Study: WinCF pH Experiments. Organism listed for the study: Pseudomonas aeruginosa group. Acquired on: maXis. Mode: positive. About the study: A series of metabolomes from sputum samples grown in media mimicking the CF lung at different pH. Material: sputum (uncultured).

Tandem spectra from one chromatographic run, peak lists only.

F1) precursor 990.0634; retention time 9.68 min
  ProductMz  norm. int.
   733.5409          92
   725.5568          96
   725.5060         120
   512.5724          97
   511.5654         671
   510.6224         189
   510.5584         999
   509.6777          92
   508.5774         440
   506.7783         106
   495.5709         137
   494.5630         202
   494.3970         104
   482.5312          99
   481.5187         102
   229.7799         139
   184.0742          90
   130.0951          90

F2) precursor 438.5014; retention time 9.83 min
  ProductMz  norm. int.
   438.5007         999
   436.4848         118
   369.1371          38
   300.1577          40
   286.3014          42
   281.0788          46
   263.1194          41
   257.2647          43
   242.2795          40
   216.0439          55
   214.2585          40
   214.1199          37
   186.2246          37
   184.0743          41
   155.8025          37
   153.0951          45
   135.1169          54
   125.0929          37

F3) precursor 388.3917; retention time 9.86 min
  ProductMz  norm. int.
   388.3890         999
   385.3170          54
   379.3161          89
   368.0234          59
   348.3128          50
   324.3157          52
   321.8004          63
   319.2240          48
   298.1058         109
   256.1505          74
   213.1121         100
   213.0338         105
   172.8593          98
   107.0825          92

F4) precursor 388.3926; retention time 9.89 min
  ProductMz  norm. int.
   388.3925         999
   386.1999          86
   340.2802          64
   327.3336          84
   319.2990         113
   264.0981          64
   247.2329         122
   246.2337          71
   226.1224          91
   222.9829          82
   205.1758         100
   203.9022          57
   193.1539          58
   177.1668          73
   147.1219          60
   129.0909         102
    98.9874          68
    95.0871          75

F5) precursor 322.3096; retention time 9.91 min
  ProductMz  norm. int.
   322.3096         999
   320.2931          73
   320.2375          35
   320.2126          45
   320.1797          54
   279.1336          53
   247.0955          72
   219.1439          41
   209.1498          43
   188.1589          62
   181.1444          43
   153.0661          41
   144.0831          56
   142.0503          52
   126.0913          39
   125.8660          43
   124.0772          62
   111.0621          48

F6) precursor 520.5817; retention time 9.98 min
  ProductMz  norm. int.
   520.5803         999
   518.5399          67
   506.5357          53
   473.3253          55
   464.5217          56
   341.1281          55
   315.1854          51
   270.3106         107
   268.2983          53
   264.2697          52
   256.2625          59
   249.2564          58
   165.1672          50
   159.1131          52
   155.1464          49
   133.0598          52
   132.9865          54
   109.1018          51

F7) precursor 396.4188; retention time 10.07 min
  ProductMz  norm. int.
   396.4164         999
   394.4000         172
   394.3487         117
   312.3188          81
   306.2397          92
   285.2934          84
   284.2935         197
   256.2668         146
   228.2294          80
   221.0783          88
   214.2165         120
   200.1994         219
   184.0451         106
   173.1314          81
   172.1678         204
   123.0783          76
   102.0912          92
    93.0724          93

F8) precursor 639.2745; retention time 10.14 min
  ProductMz  norm. int.
   521.5916         165
   509.1790         188
   395.0660         188
   368.3857         187
   336.1823         158
   335.1766         267
   286.3067         151
   280.1159         152
   279.1129         999
   271.2078         529
   265.3322         124
   243.1760         210
   231.1738         126
   216.1504         199
   215.1400         217
   197.1303         199
   147.1185         124
   133.0796         120

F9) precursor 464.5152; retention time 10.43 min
  ProductMz  norm. int.
   464.5162         999
   461.4201          89
   426.2953          89
   420.4996         136
   417.2694          96
   369.3931         103
   276.2707          98
   242.2893         141
   227.2051         111
   214.2485         133
   200.2032          89
   199.0713         103
   186.2192          91
   125.0794          91
   121.0992         123
   113.1326          87
   109.1014         209
    69.9655         106

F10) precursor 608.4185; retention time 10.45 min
  ProductMz  norm. int.
   608.4178         999
   606.6890         269
   606.6489         234
   425.2535         109
   406.1938         106
   328.2972         104
   324.3259         119
   286.3144         126
   285.2924         148
   284.2926         148
   282.3127         218
   271.2584         109
   270.2819         112
   214.2508         116
   165.1205         107
   163.1241         107
   162.1203         111
   124.0812         106

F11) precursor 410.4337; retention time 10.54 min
  ProductMz  norm. int.
   410.4360         999
   341.3550         100
   335.1803         100
   312.3257         115
   275.2611         118
   242.2477          98
   214.2105         127
   200.2373         120
   200.1998         211
   186.2141         130
   186.1859         186
   177.0873          98
   170.1573         101
   158.1497         120
   148.1241         135
   140.1447         122
   135.1219         123
   109.0974          98

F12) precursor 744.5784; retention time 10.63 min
  ProductMz  norm. int.
   742.5659         154
   740.7939          64
   703.4627          59
   683.5144          57
   607.5576          62
   606.5572         165
   605.5480         383
   604.5438         105
   603.7913          58
   603.5312         246
   602.5222          79
   601.5252          56
   522.5897          75
   438.5037          95
   184.0724         999
   183.1779          57
   164.0059          84
   149.0740          55
